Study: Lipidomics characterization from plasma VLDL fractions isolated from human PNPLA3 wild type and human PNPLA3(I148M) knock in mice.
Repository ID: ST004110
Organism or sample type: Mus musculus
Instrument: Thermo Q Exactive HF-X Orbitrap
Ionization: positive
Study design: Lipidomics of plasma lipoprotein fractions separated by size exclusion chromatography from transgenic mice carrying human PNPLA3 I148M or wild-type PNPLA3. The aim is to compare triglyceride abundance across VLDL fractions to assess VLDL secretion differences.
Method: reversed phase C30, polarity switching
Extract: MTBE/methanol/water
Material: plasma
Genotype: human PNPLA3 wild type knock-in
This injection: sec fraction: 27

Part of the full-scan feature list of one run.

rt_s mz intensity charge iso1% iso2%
60 202.180 2.8e6 1 11 -
60 210.080 1.6e7 1 6 4
60 217.105 1.5e7 1 7 1
60 261.131 1.5e7 1 11 1
60 305.157 7.9e6 1 13 2
60 239.149 7.1e6 1 10 2
60 300.202 6.0e6 1 13 2
60 256.175 4.1e6 1 9 -
60 344.228 3.6e6 1 15 -
60 283.175 3.2e6 1 10 -
60 232.061 2.6e6 1 9 5
60 388.254 2.2e6 1 19 -
60 275.110 2.0e6 - - -
60 432.280 1.7e6 1 22 -
60 349.183 1.6e6 1 16 -
60 476.307 1.4e6 1 21 -
64 239.111 1.1e6 - - -
66 215.126 6.4e6 1 9 -
67 273.167 2.5e6 1 12 -
68 257.136 3.6e6 1 11 -
68 229.141 2.4e6 1 11 -
68 233.078 1.6e6 1 12 -
71 299.110 1.4e7 1 13 2
71 261.110 7.8e6 1 16 -
71 277.128 2.6e6 1 13 -
71 207.159 1.9e6 1 10 14
71 224.186 1.2e6 1 11 50
72 294.155 1.9e6 1 10 -
72 322.186 1.2e6 1 11 -
75 228.196 1.3e6 1 15 -
79 317.136 1.5e6 1 16 -
84 244.206 1.1e7 1 18 1
85 337.104 7.5e6 1 21 2
85 332.149 2.1e6 1 20 3
98 306.264 2.5e6 1 17 2
101 264.175 1.4e6 1 25 -
106 365.136 6.7e6 1 21 3
106 343.154 1.9e6 1 22 3
107 360.181 2.6e6 1 23 4
113 267.172 1.6e6 1 16 -
120 279.159 1.0e7 1 18 2
120 301.141 3.6e6 1 20 2
126 431.421 1.1e7 1 27 4
135 494.324 4.7e6 1 30 4
136 568.340 1.2e7 1 34 7
136 457.437 9.8e6 1 30 5
142 526.293 2.8e6 1 33 6
145 544.340 2.2e7 1 32 6
150 520.340 5.1e7 1 29 5
151 502.293 1.5e6 1 30 7
152 482.324 1.5e6 1 25 6
171 546.356 3.0e6 1 30 6
175 400.342 1.4e6 1 23 -
183 459.452 8.8e6 1 31 5
187 426.358 2.9e6 1 30 -
188 496.340 3.4e8 1 28 5
189 518.322 1.0e7 1 29 -
189 991.673 1.3e6 1 43 21
190 496.383 2.1e6 1 30 -
197 454.293 1.6e6 1 27 6
198 353.936 1.6e6 - - -
200 529.400 5.6e7 1 29 5
200 528.394 3.5e6 - - -
200 464.359 1.9e6 1 31 -
200 284.295 1.8e6 1 23 -
202 522.356 5.8e7 1 29 5
209 487.353 3.8e6 1 25 5
215 500.395 1.7e6 1 30 6
217 456.369 1.8e6 1 29 6
221 412.342 1.1e6 1 28 -
228 482.361 1.8e6 1 29 5
229 636.424 2.0e6 1 36 8
236 510.356 4.8e6 1 30 5
240 508.377 1.2e6 1 30 -
267 524.372 1.4e7 1 30 5
281 650.440 1.9e6 1 37 9
289 354.300 1.2e6 - - -
292 524.372 2.1e8 1 29 6
292 546.353 5.1e6 1 29 5
300 550.387 2.7e6 1 29 6
306 482.325 1.7e6 1 28 4
313 382.441 1.4e6 1 30 4
361 538.387 2.6e6 1 29 5
384 284.295 2.6e6 1 19 -
399 223.070 1.2e6 - - -
400 723.602 1.0e7 1 47 12
400 745.657 2.0e6 1 43 -
400 789.684 1.8e6 1 56 14
400 228.196 1.8e6 - - -
409 391.284 3.1e6 1 26 -
409 413.266 2.3e6 1 25 -
419 552.403 3.0e6 1 29 6
423 438.379 1.3e6 - - -
433 703.631 5.6e6 - - -
437 701.620 1.7e7 1 49 -
440 682.655 3.1e6 1 26 5
444 681.651 6.5e6 - - -
444 704.636 2.2e6 - - -
476 338.342 1.7e6 - - -
501 271.152 1.5e6 - - -
